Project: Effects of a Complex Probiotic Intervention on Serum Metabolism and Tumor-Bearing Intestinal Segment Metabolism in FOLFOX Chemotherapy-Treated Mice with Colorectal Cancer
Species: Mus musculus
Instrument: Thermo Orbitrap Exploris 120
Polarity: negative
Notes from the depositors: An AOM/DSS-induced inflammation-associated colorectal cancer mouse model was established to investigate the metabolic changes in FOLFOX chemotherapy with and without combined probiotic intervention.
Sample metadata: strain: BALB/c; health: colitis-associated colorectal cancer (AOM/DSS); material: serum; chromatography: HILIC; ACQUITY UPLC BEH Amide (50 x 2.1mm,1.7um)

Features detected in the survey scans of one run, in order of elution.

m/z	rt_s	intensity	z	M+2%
226.082	112	7.7e5	-	-
1019.606	112	7.5e5	1	29
409.234	112	6.6e5	1	-
636.420	112	4.2e5	1	-
494.323	112	4.2e5	-	-
628.278	112	3.6e5	-	-
161.081	112	3.2e5	-	-
613.383	112	3.1e5	-	-
624.423	112	3.1e5	-	-
564.330	112	3.0e5	-	-
297.242	112	2.7e5	-	-
781.389	112	2.3e5	-	-
286.103	112	2.3e5	-	-
957.626	112	2.3e5	-	-
520.245	112	2.2e5	-	-
570.366	112	2.0e5	-	-
147.029	112	1.8e5	-	-
257.238	112	1.6e5	-	-
688.287	112	1.5e5	-	-
636.347	113	1.5e6	1	-
282.251	113	9.4e5	-	-
155.001	113	7.6e5	-	-
995.607	113	6.7e5	-	-
1124.637	113	5.8e5	-	-
138.055	113	5.4e5	-	-
231.077	113	5.2e5	-	-
576.329	113	4.6e5	-	-
588.359	113	4.2e5	-	-
156.066	113	4.2e5	-	-
659.511	113	4.1e5	1	-
277.082	113	3.8e5	-	-
528.284	113	3.6e5	-	-
1123.630	113	3.6e5	-	-
235.973	113	3.4e5	-	-
997.618	113	2.8e5	-	-
325.088	113	2.6e5	-	-
803.588	113	1.8e5	-	-
111.020	113	1.6e5	-	-
628.322	113	1.4e6	-	-
1097.621	113	1.2e6	-	-
552.306	113	9.2e5	1	-
540.328	113	8.6e5	1	-
98.024	113	8.2e5	-	-
1100.635	113	7.7e5	-	-
156.990	113	7.1e5	-	-
303.144	113	6.3e5	-	-
708.347	113	6.3e5	-	-
460.282	113	6.1e5	-	-
630.373	113	6.0e5	1	-
599.367	113	5.1e5	1	-
450.298	113	4.9e5	-	-
537.329	113	3.3e5	-	-
553.333	113	2.9e5	-	-
297.206	113	2.4e5	-	-
1067.676	113	2.3e5	-	-
604.322	114	1.9e6	-	-
777.572	114	1.3e6	1	-
1145.679	114	1.1e6	1	-
158.060	114	7.6e5	-	-
684.346	114	7.5e5	-	-
1056.661	114	5.2e5	-	-
607.332	114	4.8e5	-	-
1023.637	114	3.9e5	-	-
775.558	114	3.6e5	-	-
327.232	114	3.4e5	-	-
700.322	114	3.4e5	-	-
598.370	114	3.3e5	-	-
869.550	115	1.6e6	1	-
664.379	115	1.1e6	1	-
1102.660	115	1.1e6	-	-
437.265	115	6.6e5	-	-
565.360	115	5.9e5	-	-
680.351	115	5.5e5	-	-
594.375	115	5.0e5	-	-
1104.661	115	4.3e5	-	-
959.642	115	3.6e5	-	-
999.637	115	2.5e5	-	-
1123.689	115	9.6e5	-	-
674.386	115	8.0e5	-	-
211.108	115	3.6e5	-	-
101.061	116	1.8e6	-	-
897.543	116	1.7e6	1	-
967.549	116	9.2e5	-	-
123.902	116	5.7e5	-	-
506.323	117	1.5e6	1	-
496.246	117	5.5e5	-	-
96.837	117	1.5e6	-	-
600.328	117	1.4e6	-	-
806.495	117	5.1e5	-	-
214.108	117	4.0e5	-	-
294.178	117	3.8e5	-	-
309.206	117	3.7e5	-	-
510.344	117	3.2e5	-	-
855.499	118	1.7e6	1	-
782.495	118	1.3e6	-	-
214.021	118	1.2e6	-	-
843.498	118	1.1e6	-	-
1063.691	118	1.0e6	-	-
566.346	118	9.3e5	-	-
1053.653	118	9.0e5	-	-
275.022	118	6.2e5	-	-
660.347	118	6.0e5	-	-
646.358	119	1.2e6	-	-
119.298	119	9.0e5	-	-
284.267	119	8.8e5	-	-
670.355	119	8.4e5	-	-
564.329	119	6.9e5	-	-
676.321	119	4.2e5	-	-
75.008	119	3.4e5	-	-
95.615	119	1.7e6	-	-
494.323	119	7.0e5	-	-
786.402	119	4.6e5	-	-
73.029	119	4.3e5	-	-
191.019	119	3.7e5	-	-
122.975	119	2.4e5	-	-
576.329	120	1.7e6	1	-
762.403	120	1.5e6	1	-
537.329	120	1.3e6	1	-
409.234	120	1.2e6	-	-
116.631	120	1.2e6	-	-
568.394	120	9.9e5	-	-
1047.659	120	9.3e5	-	-
999.636	120	8.7e5	-	-
904.564	120	7.4e5	-	-
138.587	120	6.8e5	-	-
116.742	120	6.8e5	-	-
158.081	120	4.9e5	-	-
133.050	120	4.2e5	-	-
94.980	120	4.1e5	-	-
97.040	120	3.1e5	-	-
177.040	120	3.1e5	-	-
119.034	121	1.3e6	-	-
652.321	121	1.2e6	1	-
821.514	121	1.0e6	-	-
498.261	121	9.5e5	-	-
117.055	121	7.5e5	-	-
156.990	121	7.4e5	-	-
103.035	121	6.2e5	-	-
503.294	121	5.6e5	-	-
155.001	121	3.2e5	-	-
106.041	121	2.5e5	-	-
494.359	121	1.5e6	1	-
810.525	121	1.4e6	1	22
217.002	121	1.4e6	-	-
809.514	121	1.2e6	-	-
528.285	121	7.6e5	1	-
151.061	121	4.7e5	-	-
298.068	121	3.4e5	-	-
201.025	121	3.3e5	-	-
109.040	121	3.0e5	-	-
816.573	121	2.9e5	-	-
186.087	121	2.0e5	-	-
187.097	121	1.7e5	-	-
283.254	121	1.4e5	-	-
947.606	122	1.2e6	1	-
570.339	122	8.4e5	-	-
247.013	122	5.5e5	-	-
325.087	122	4.7e5	-	-
615.277	122	2.7e5	-	-
235.973	122	1.6e5	-	-
590.254	122	1.6e5	-	-
179.988	122	1.3e5	-	-
417.321	122	1.3e5	-	-
929.560	123	1.4e6	-	-
516.321	123	9.5e5	-	-
561.254	123	8.7e5	-	-
249.078	123	8.2e5	-	-
543.339	123	6.6e5	-	-
534.236	123	5.8e5	-	-
905.560	123	5.6e5	-	-
577.228	123	5.1e5	-	-
275.057	123	5.0e5	-	-
617.272	123	4.9e5	-	-
786.525	123	3.2e5	1	-
283.067	123	3.1e5	-	-
538.351	123	1.4e5	-	-
162.982	123	1.0e5	-	-
612.386	123	1.7e6	1	7
474.261	123	9.8e5	-	-
537.254	123	9.6e5	-	-
564.290	123	6.8e5	-	-
510.235	123	6.2e5	-	-
553.228	123	4.9e5	-	-
464.313	123	3.1e5	-	-
288.985	123	3.0e5	-	-
838.554	123	2.6e5	-	-
215.041	123	2.6e5	-	-
247.062	123	2.5e5	-	-
788.540	123	2.4e5	1	-
183.015	123	1.8e5	-	-
231.991	123	1.5e5	-	-
217.011	124	1.9e6	1	-
293.032	124	1.8e6	1	-
87.008	124	1.6e6	-	-
307.033	124	1.6e6	1	-
115.020	124	1.2e6	-	-
190.051	124	1.0e6	-	-
197.807	124	8.2e5	-	-
71.014	124	7.0e5	-	-
610.370	124	7.0e5	1	-
179.055	124	6.2e5	-	-
195.810	124	6.2e5	-	-
291.056	124	6.1e5	-	-
277.023	124	5.1e5	-	-
450.261	124	5.1e5	-	-
199.804	124	4.8e5	-	-
632.354	124	3.5e5	1	-
923.503	124	2.9e5	-	-
114.024	124	2.6e5	-	-
140.010	124	2.3e5	-	-
189.055	124	2.3e5	-	-
313.050	124	2.0e5	-	-
791.589	124	1.5e5	-	-
925.745	124	1.4e5	-	-
192.997	124	1.3e5	-	-
72.993	124	9.3e4	-	-
874.613	124	8.8e4	-	-
263.058	124	8.7e4	-	-
901.541	125	9.6e5	1	-
270.974	125	6.7e5	-	-
146.982	125	3.5e5	-	-
397.072	125	2.5e5	-	-
846.584	125	1.9e5	1	-
313.118	125	1.8e5	-	-
448.179	125	1.7e5	-	-
162.939	125	1.6e5	-	-
269.978	125	1.4e5	-	-
148.979	125	1.2e5	-	-
419.046	125	9.0e4	-	-
438.297	125	1.3e6	-	-
144.066	125	9.5e5	-	-
145.050	125	4.2e5	-	-
542.344	125	3.0e5	-	-
174.001	125	2.7e5	-	-
642.339	125	2.2e5	-	-
297.206	125	2.0e5	-	-
172.018	125	1.5e5	-	-
970.524	125	1.3e5	-	-
624.350	125	1.2e5	-	-
294.178	125	1.1e5	-	-
279.997	125	1.0e5	-	-
287.989	125	9.9e4	-	-
330.202	126	7.4e5	-	-
377.196	126	6.8e5	1	-
295.190	126	2.8e5	-	-
600.350	126	1.8e5	-	-
186.054	126	1.6e5	-	-
162.956	126	1.6e5	-	-
222.015	126	1.3e5	-	-
396.076	126	8.8e4	-	-
234.975	126	8.5e4	-	-
618.339	127	1.2e6	1	14
417.118	127	9.2e5	-	-
171.027	127	9.0e5	1	-
648.349	127	8.1e5	1	-
877.541	127	5.1e5	1	-
119.946	127	2.6e5	-	-
114.024	127	2.0e5	-	-
594.295	127	1.6e5	-	-
621.313	127	1.6e5	-	-
323.185	127	1.2e5	-	-
89.039	127	1.1e5	-	-
261.046	127	8.8e4	-	-
274.061	127	7.3e4	-	-
164.953	127	5.9e4	-	-
187.049	127	1.5e6	-	-
295.129	127	1.2e6	1	-
285.206	127	3.2e5	-	-
407.279	127	1.9e5	-	-
230.996	127	1.7e5	-	-
205.159	127	9.7e4	-	-
116.035	127	7.7e4	-	-
177.040	127	7.6e4	-	-
246.980	127	7.2e4	-	-
254.062	127	5.2e4	-	-
283.081	128	1.1e6	-	-
540.271	128	4.7e5	-	-
273.170	128	4.2e5	-	-
134.894	128	3.8e5	-	-
121.944	128	8.6e4	-	-
186.036	128	8.2e4	-	-
199.169	128	8.1e4	-	-
227.128	128	7.8e4	-	-
256.093	128	7.4e4	-	-
845.608	128	6.6e4	-	-
239.076	128	5.6e4	-	-
138.019	128	5.3e4	-	-
271.154	128	3.7e4	-	-
249.078	129	1.0e6	1	-
628.381	129	8.9e5	1	-
601.346	129	3.3e5	-	-
248.081	129	3.0e5	-	-
574.326	129	2.5e5	-	-
641.089	129	1.9e5	1	-
576.324	129	1.1e5	-	-
303.126	129	9.3e4	-	-
620.459	129	8.9e4	-	-
102.056	129	7.2e4	-	-
146.024	129	6.2e4	-	-
88.004	129	5.6e4	-	-
299.258	129	5.3e4	-	-
86.024	129	5.2e4	-	-
319.227	129	4.3e4	-	-
889.566	129	4.3e4	-	-
182.988	129	4.3e4	-	-
143.107	129	4.1e4	-	-
185.118	129	3.4e4	-	-
120.020	129	2.9e4	-	-
516.271	129	7.1e5	-	-
151.061	129	6.0e5	-	-
111.019	129	3.6e5	-	-
222.076	129	2.8e5	-	-
281.175	129	1.6e5	-	-
131.071	129	1.6e5	-	-
173.026	129	9.2e4	-	-
133.031	129	8.1e4	-	-
581.363	129	7.8e4	-	-
135.894	129	6.6e4	-	-
97.040	129	6.1e4	-	-
83.025	129	5.7e4	-	-
118.992	129	5.6e4	-	-
143.046	129	3.9e4	-	-
148.040	129	3.8e4	-	-
114.019	129	3.6e4	-	-
153.992	129	3.5e4	-	-
113.035	129	3.5e4	-	-
171.138	129	2.7e4	-	-
141.016	130	1.6e6	1	-
155.009	130	1.1e6	-	-
594.339	130	6.1e5	1	-
296.072	130	5.7e5	1	-
239.986	130	5.1e5	-	-
216.980	130	3.7e5	-	-
269.054	130	2.5e5	-	-
311.185	130	1.1e5	-	-
233.077	130	8.0e4	-	-
187.020	130	6.4e4	-	-
271.050	130	6.0e4	-	-
415.305	130	4.9e4	-	-
237.185	130	4.1e4	-	-
445.076	131	5.5e5	1	-
156.990	131	4.4e5	-	-
619.456	131	2.1e5	-	-
508.072	131	1.8e5	-	-
144.045	131	7.3e4	-	-
184.061	131	6.1e4	-	-
248.972	131	5.0e4	-	-
163.014	131	3.8e4	-	-
171.015	131	3.2e4	-	-
200.060	131	1.6e6	1	35
283.190	131	9.7e5	1	-
600.350	131	3.3e5	1	-
147.066	131	2.5e5	-	-
245.083	131	2.2e5	-	-
573.314	131	1.8e5	-	-
546.295	131	1.6e5	-	-
241.118	131	1.4e5	-	-
817.576	131	1.3e5	-	-
186.087	131	9.4e4	-	-
840.574	131	8.2e4	-	-
842.587	131	4.7e4	-	-
158.988	131	4.3e4	-	-
253.020	131	3.8e4	-	-
167.836	131	3.8e4	-	-
671.464	131	3.5e4	-	-
282.178	131	2.9e4	-	-
189.040	132	1.0e6	-	-
496.303	132	7.8e5	1	-
287.057	132	3.7e5	-	-
596.354	132	1.4e5	-	-
231.067	132	9.8e4	-	-
187.056	132	7.0e4	-	-
210.949	132	6.6e4	-	-
635.282	132	6.1e4	-	-
133.050	132	4.9e4	-	-
684.100	132	4.4e4	-	-
245.894	132	3.4e4	-	-
246.991	133	1.0e6	-	-
255.159	133	6.3e5	1	-
257.175	133	3.8e5	1	-
302.054	133	1.8e5	-	-
277.111	133	1.5e5	-	-
634.334	133	9.1e4	-	-
169.833	133	5.8e4	-	-
157.011	133	4.9e4	-	-
556.324	133	1.9e5	-	-
165.837	133	8.9e4	-	-
163.840	133	7.2e4	-	-
127.001	134	1.9e5	-	-
117.055	134	1.0e5	-	-
225.926	134	1.0e5	-	-
188.971	134	9.3e4	-	-
165.076	134	9.1e4	-	-
100.022	134	4.3e4	-	-
636.349	134	4.3e4	-	-
248.132	134	3.4e4	-	-
227.128	134	2.5e4	-	-
325.183	134	2.4e4	-	-
200.060	135	1.6e6	-	-
215.072	135	6.0e5	-	-
